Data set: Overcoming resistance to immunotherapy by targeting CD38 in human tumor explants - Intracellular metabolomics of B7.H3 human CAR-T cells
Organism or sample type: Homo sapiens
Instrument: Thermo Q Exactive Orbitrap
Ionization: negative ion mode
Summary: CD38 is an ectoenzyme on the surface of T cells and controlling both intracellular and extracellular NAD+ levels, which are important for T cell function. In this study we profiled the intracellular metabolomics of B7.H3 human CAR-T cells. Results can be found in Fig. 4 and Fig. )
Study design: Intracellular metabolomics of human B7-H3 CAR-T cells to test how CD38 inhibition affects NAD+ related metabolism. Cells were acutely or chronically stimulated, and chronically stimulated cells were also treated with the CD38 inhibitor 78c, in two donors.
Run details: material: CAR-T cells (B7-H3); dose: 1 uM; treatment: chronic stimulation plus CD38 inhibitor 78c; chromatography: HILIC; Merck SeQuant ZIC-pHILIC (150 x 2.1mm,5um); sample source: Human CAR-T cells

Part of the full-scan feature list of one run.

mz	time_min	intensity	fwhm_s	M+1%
109.040	4.50	3.7e6	5	4
121.052	4.50	3.4e6	5	-
163.062	4.50	2.9e6	5	-
148.051	4.50	2.9e6	5	-
122.036	4.50	2.2e6	5	-
131.036	4.50	2.2e6	5	-
171.067	4.50	2.2e6	5	-
134.036	4.50	2.0e6	5	-
136.051	4.50	2.0e6	5	-
118.041	4.50	1.8e6	5	-
157.052	4.50	1.8e6	5	-
133.052	4.50	1.7e6	5	-
175.062	4.50	1.6e6	5	-
159.067	4.50	1.5e6	5	-
94.981	4.54	2.0e7	6	-
543.109	4.54	4.8e6	14	23
94.980	4.62	2.1e7	23	-
106.041	4.62	3.2e6	8	-
73.029	4.62	2.9e6	29	4
115.003	4.65	2.4e6	27	-
175.024	4.67	2.4e7	23	7
287.040	4.67	1.6e7	24	12
243.050	4.67	5.7e6	24	10
227.019	4.67	2.4e6	24	-
477.051	4.67	2.1e6	21	20
151.003	4.67	1.7e6	24	10
129.019	4.69	8.1e6	21	6
110.975	4.69	5.8e6	15	-
399.023	4.69	4.5e6	14	14
509.077	4.69	3.9e6	21	24
94.980	4.73	1.9e7	7	1
106.041	4.73	6.1e6	5	-
107.036	4.73	5.7e6	5	-
172.958	4.73	3.4e6	5	-
132.056	4.73	2.7e6	5	-
145.052	4.73	2.6e6	5	-
121.052	4.73	2.2e6	5	-
163.062	4.73	2.0e6	5	-
232.924	4.73	2.0e6	5	-
148.051	4.73	1.8e6	5	-
131.036	4.73	1.5e6	5	-
171.067	4.73	1.5e6	5	-
174.099	4.91	2.2e7	15	-
94.980	4.91	2.0e7	20	-
164.071	4.91	4.3e6	15	9
173.095	4.91	1.6e6	15	-
94.980	5.14	1.9e7	38	-
91.040	5.25	2.3e6	14	4
146.046	5.27	3.4e6	59	-
229.082	5.27	3.2e6	30	10
200.056	5.29	2.8e6	16	9
166.054	5.29	2.0e6	14	-
110.024	5.29	1.5e6	52	-
413.083	5.31	5.2e6	41	18
171.077	5.39	3.1e6	16	7
303.052	5.43	7.3e6	10	11
147.030	5.45	2.1e7	14	5
251.003	5.45	3.4e6	13	3
302.068	5.45	2.0e6	13	16
302.056	5.45	1.7e6	9	-
259.045	5.47	3.4e6	38	-
359.062	5.47	3.1e6	30	-
137.104	5.53	1.6e7	15	-
130.087	5.53	8.6e6	16	7
166.054	5.56	2.0e6	20	-
89.024	5.58	5.8e6	16	-
107.036	5.70	7.0e6	8	4
106.041	5.70	4.6e6	8	6
132.056	5.70	4.2e6	8	-
145.052	5.70	2.8e6	8	-
121.052	5.70	2.3e6	8	-
135.056	5.70	2.0e6	7	-
148.051	5.70	1.9e6	8	-
131.036	5.70	1.8e6	8	-
159.067	5.70	1.8e6	8	-
171.067	5.70	1.8e6	8	7
122.036	5.70	1.7e6	8	-
118.041	5.70	1.6e6	8	-
133.052	5.70	1.6e6	8	-
89.024	5.78	5.9e6	12	-
305.051	5.82	1.2e7	54	12
245.030	5.82	2.9e6	42	-
132.056	5.93	1.7e6	8	6
137.104	5.97	1.1e7	19	-
89.024	5.99	5.6e6	5	-
89.024	6.13	6.0e6	13	3
145.014	6.13	3.7e6	46	-
337.041	6.26	2.2e6	30	13
129.019	6.28	5.5e6	64	-
191.019	6.28	3.8e6	36	7
147.030	6.28	1.8e6	36	6
142.998	6.28	1.7e6	26	7
154.057	6.34	2.9e6	21	-
233.030	6.42	1.8e6	41	-
365.036	6.81	6.3e6	42	-
141.017	6.95	2.3e6	6	-
128.035	7.03	7.4e7	7	6
323.061	7.03	2.8e6	9	11
171.077	7.03	1.9e6	8	7
109.040	7.03	1.9e6	5	-
173.009	7.05	9.3e7	16	6
153.067	7.05	9.9e6	8	9
111.008	7.05	8.3e6	13	6
87.009	7.05	4.8e6	3	3
273.072	7.05	3.0e6	8	11
231.050	7.05	2.8e6	14	9
135.056	7.05	2.5e6	8	8
151.051	7.05	1.8e6	9	9
246.061	7.05	1.7e6	7	-
147.030	7.06	2.2e7	8	5
165.067	7.06	6.3e6	8	8
150.067	7.06	4.0e6	7	8
152.083	7.06	3.7e6	7	9
137.035	7.06	3.0e6	8	6
146.046	7.06	2.5e6	7	-
101.024	7.08	4.0e6	14	4
187.024	7.08	2.9e6	9	9
119.035	7.08	2.7e6	10	-
291.035	7.08	2.4e6	14	14
201.040	7.08	1.9e6	12	10
172.025	7.10	7.2e6	9	6
335.062	7.10	2.2e6	15	13
89.024	7.10	2.1e6	14	-
277.056	7.10	2.1e6	10	12
124.988	7.10	1.7e6	8	-
75.009	7.16	6.6e6	8	2
159.010	7.16	3.3e6	7	-
175.024	7.16	2.7e6	12	7
94.980	7.18	1.0e7	7	-
200.020	7.18	9.8e6	9	8
122.085	7.18	9.7e6	12	-
275.040	7.18	4.4e6	13	10
116.071	7.18	3.8e6	12	5
189.040	7.18	2.1e6	9	6
229.082	7.20	4.3e6	10	9
161.009	7.22	2.6e6	9	6
304.067	7.22	1.6e6	10	12
94.980	7.26	1.4e7	5	-
233.030	7.30	1.5e7	12	9
181.025	7.30	9.4e6	15	8
115.003	7.30	9.1e6	9	5
86.025	7.30	3.6e6	14	4
129.019	7.33	1.1e7	13	5
191.019	7.35	1.5e7	14	7
372.970	7.35	2.6e6	14	-
166.054	7.35	1.7e6	83	-
114.056	7.37	3.0e6	13	5
294.993	7.37	2.5e6	14	5
94.980	7.39	1.7e7	14	-
120.070	7.39	5.4e6	14	-
255.062	7.47	6.5e6	13	11
153.067	7.47	2.0e6	13	7
305.051	7.49	8.7e6	14	12
245.077	7.49	2.6e6	14	11
215.019	7.57	2.6e6	13	9
261.061	7.59	3.0e7	20	11
171.030	7.59	5.5e6	20	7
180.066	7.59	2.7e6	12	9
365.035	7.59	2.0e6	21	13
172.957	7.59	1.9e6	80	-
259.045	7.59	1.7e6	56	-
190.093	7.61	1.2e7	13	-
217.035	7.61	2.5e6	13	7
105.019	7.66	1.4e7	14	4
375.074	7.66	5.4e6	10	14
233.047	7.66	1.6e6	10	9
219.031	7.68	7.2e6	9	7
218.035	7.68	1.6e6	9	-
214.035	7.72	4.6e6	16	9
208.993	7.72	1.7e6	14	-
233.030	7.84	2.0e6	15	9
187.024	7.88	2.4e6	16	8
190.035	7.91	1.4e7	31	7
469.100	7.91	3.8e6	15	18
130.014	7.97	1.1e7	17	-
403.060	7.97	1.6e6	27	-
94.980	7.99	1.8e7	7	0
272.088	7.99	2.0e6	22	12
127.003	8.03	6.2e7	15	5
170.993	8.05	4.9e7	15	7
94.980	8.09	1.8e7	10	-
130.014	8.09	1.1e7	14	-
327.046	8.09	3.8e6	10	13
362.053	8.21	1.6e6	9	15
344.975	8.24	1.8e6	14	13
135.030	8.26	2.6e6	7	-
345.026	8.28	2.6e6	12	13
363.037	8.28	2.2e6	13	14
133.014	8.30	2.2e6	15	-
201.051	8.32	5.1e6	10	8
178.072	8.36	2.1e6	10	8
136.033	8.38	3.5e6	3	-
336.061	8.40	1.1e7	14	-
337.058	8.42	4.6e7	14	11
94.980	8.42	2.2e7	12	-
339.073	8.42	7.6e6	8	14
329.072	8.42	2.1e6	12	13
338.077	8.42	2.0e6	8	-
76.970	8.42	1.5e6	85	-
165.040	8.44	1.5e8	10	6
309.063	8.44	5.7e7	12	11
308.066	8.44	1.4e7	10	-
135.024	8.44	2.0e6	5	-
351.054	8.44	1.8e6	9	-
313.023	8.44	1.7e6	7	-
96.970	8.46	6.4e6	6	-
75.009	8.46	2.4e6	14	-
321.043	8.46	2.1e6	12	-
341.018	8.46	2.1e6	9	-
135.030	8.47	3.5e8	12	4
349.038	8.47	2.5e6	16	-
279.052	8.49	1.7e8	10	9
103.003	8.49	3.8e7	16	4
197.808	8.49	2.3e6	8	-
299.061	8.49	2.3e6	10	-
195.810	8.49	1.8e6	9	-
271.066	8.49	1.6e6	8	-
132.868	8.51	1.6e6	16	-
307.047	8.53	2.2e8	13	10
306.051	8.53	5.5e7	13	-
278.056	8.53	4.4e7	10	-
263.057	8.53	8.7e6	12	9
327.056	8.53	5.4e6	15	12
134.894	8.53	2.7e6	6	-
262.061	8.53	1.7e6	13	24
163.024	8.55	1.7e8	16	6
335.042	8.55	1.1e8	20	11
334.046	8.55	2.9e7	20	-
136.033	8.55	8.5e6	5	-
242.066	8.55	4.8e6	9	11
291.052	8.55	2.5e6	7	-
202.035	8.55	2.0e6	10	-
277.037	8.55	1.9e6	7	-
115.003	8.57	6.7e6	5	-
173.009	8.59	3.2e7	8	7
98.967	8.59	8.2e6	7	-
239.003	8.59	5.4e6	14	-
129.019	8.59	4.8e6	6	-
101.024	8.59	2.7e6	24	-
133.014	8.59	2.7e6	22	-
269.013	8.59	2.1e6	20	-
189.040	8.59	1.7e6	12	-
266.998	8.61	7.1e6	8	-
219.050	8.61	6.0e6	22	11
334.058	8.61	4.8e6	7	17
309.045	8.61	4.7e6	9	9
145.007	8.61	4.6e6	10	-
363.037	8.61	3.0e6	17	-
217.035	8.61	2.7e6	9	-
361.057	8.61	2.3e6	8	-
266.001	8.61	2.2e6	7	-
344.975	8.61	2.2e6	9	-
317.032	8.61	2.2e6	12	-
289.037	8.61	1.8e6	9	-
362.053	8.63	8.2e6	7	13
99.009	8.63	3.9e6	22	-
94.925	8.65	2.7e6	13	-
351.037	8.65	2.1e6	9	-
145.014	8.67	1.2e9	10	6
180.991	8.67	1.3e7	10	7
144.006	8.67	4.8e6	12	-
71.014	8.67	4.3e6	13	-
245.077	8.67	2.8e6	10	-
291.035	8.67	2.6e6	6	-
190.035	8.69	9.4e7	15	7
115.003	8.69	3.7e7	10	4
214.996	8.69	1.6e7	10	6
87.009	8.69	7.8e6	12	5
222.991	8.69	3.6e6	10	-
294.009	8.69	3.4e6	14	-
196.985	8.69	3.3e6	10	-
88.040	8.71	7.8e6	15	3
88.004	8.71	6.0e6	16	-
160.025	8.71	5.8e6	16	8
390.048	8.71	2.4e6	7	15
226.012	8.71	1.8e6	20	-
320.062	8.71	1.6e6	17	26
189.051	8.72	1.9e6	16	-
130.022	8.76	2.6e6	12	14
117.019	8.76	1.8e6	33	-
85.029	8.78	2.9e6	7	-
391.032	8.78	1.6e6	13	18
96.970	8.80	3.0e7	24	-
286.911	8.80	3.3e6	9	-
128.035	8.80	2.1e6	18	-
134.046	8.80	1.7e6	12	-
129.019	8.82	4.4e7	12	-
191.019	8.82	1.9e7	15	8
208.934	8.82	1.1e7	9	-
92.928	8.82	4.9e6	17	-
198.954	8.82	4.8e6	12	-
210.931	8.82	4.6e6	9	-
105.019	8.82	3.4e6	21	-
94.925	8.82	3.1e6	7	-
232.924	8.82	2.4e6	9	-
312.908	8.82	2.2e6	10	22
252.941	8.82	2.1e6	8	-
199.049	8.82	2.0e6	12	-
288.908	8.82	1.7e6	8	-
215.032	8.84	2.5e7	7	7
163.073	8.84	2.1e7	6	-
123.061	8.84	8.3e6	6	-
154.062	8.84	6.4e6	7	-
118.051	8.84	5.8e6	9	5
439.148	8.84	3.4e6	9	17
330.918	8.84	2.5e6	9	28
294.993	8.84	2.1e6	9	-
258.920	8.84	1.6e6	9	-
285.025	8.84	1.6e6	15	-
231.062	8.86	2.6e7	6	9
98.967	8.86	1.1e7	16	2
87.009	8.86	1.0e7	11	-
174.040	8.86	9.9e6	8	8
103.003	8.86	6.4e6	6	-
142.998	8.86	5.5e6	23	-
323.061	8.86	4.1e6	8	11
89.024	8.86	2.9e6	35	-
111.009	8.86	2.4e6	9	-
201.017	8.86	2.4e6	6	-
291.072	8.86	2.3e6	7	-
201.051	8.86	1.8e6	6	-
331.047	8.86	1.5e6	9	12
226.996	8.88	1.6e7	8	7
292.072	8.88	9.3e6	8	10
242.079	8.88	9.2e6	9	8
235.045	8.88	2.2e6	9	-
160.842	8.88	2.0e6	7	-
162.839	8.88	1.8e6	7	-
391.088	8.88	1.7e6	8	19
170.833	8.88	1.5e6	5	-
305.051	8.88	1.5e6	9	-
161.009	8.90	1.2e7	10	5
353.089	8.90	1.6e6	7	-
337.058	8.94	1.1e7	15	11
365.053	8.94	9.7e6	13	11
171.006	8.94	5.7e6	9	5
318.095	8.94	4.4e6	8	11
197.808	8.94	3.2e6	8	-
336.062	8.94	2.7e6	15	-
335.043	8.94	2.5e6	17	13
195.810	8.94	2.3e6	8	-
364.057	8.94	2.2e6	13	-
256.095	8.94	1.9e6	8	-
222.999	8.94	1.6e6	8	-
132.868	8.94	1.6e6	23	-
199.805	8.94	1.5e6	8	-
197.022	8.94	1.5e6	9	-
309.063	8.95	4.3e6	15	11
422.143	8.95	1.6e6	8	11
269.013	8.97	6.3e6	20	5
268.017	8.97	1.5e6	20	-
165.040	8.99	3.6e8	10	6
96.970	8.99	6.0e6	8	-
331.088	8.99	3.4e6	10	10
339.074	9.01	2.7e8	9	11
338.077	9.01	6.3e7	10	-
353.070	9.01	4.3e6	10	14
187.022	9.01	2.4e6	12	-
94.980	9.03	1.9e7	16	-
165.046	9.03	2.2e6	8	-
307.047	9.05	2.1e6	15	9
165.034	9.05	1.5e6	5	-
353.053	9.07	4.6e6	14	11
346.991	9.11	2.2e6	13	15
343.041	9.15	3.2e6	14	15
226.996	9.17	2.3e6	25	7
245.030	9.26	1.6e6	28	-
145.062	9.30	7.0e6	10	5
115.003	9.32	5.1e6	7	-
101.024	9.32	3.3e6	15	-
165.019	9.32	2.2e6	15	12
96.970	9.32	2.0e6	12	-
662.103	9.32	1.7e6	12	31
119.035	9.34	2.2e6	21	4
367.051	9.36	1.2e7	24	14
124.007	9.40	3.1e7	12	2
115.003	9.40	8.7e6	5	5
175.015	9.40	1.8e6	14	-
341.109	9.42	1.1e7	14	14
300.039	9.42	1.8e6	10	10
359.042	9.44	1.9e7	9	14
174.017	9.44	7.2e6	15	-
375.037	9.44	4.3e6	12	15
278.998	9.44	3.4e6	14	6
316.035	9.44	1.7e6	12	-
131.046	9.44	1.6e6	10	-
175.024	9.46	3.7e8	13	7
351.056	9.46	9.2e6	12	14
317.032	9.46	6.7e6	12	12
421.096	9.46	5.6e6	13	19
358.046	9.46	4.9e6	9	-
201.021	9.46	1.5e6	12	9
114.019	9.49	3.7e6	7	5
186.004	9.53	1.6e7	12	7
362.036	9.53	6.5e6	12	16
261.072	9.53	4.2e6	12	10
114.019	9.55	3.9e6	9	5
273.025	9.67	5.7e6	12	11
243.014	9.71	1.5e7	12	9
306.076	9.71	5.1e6	13	11
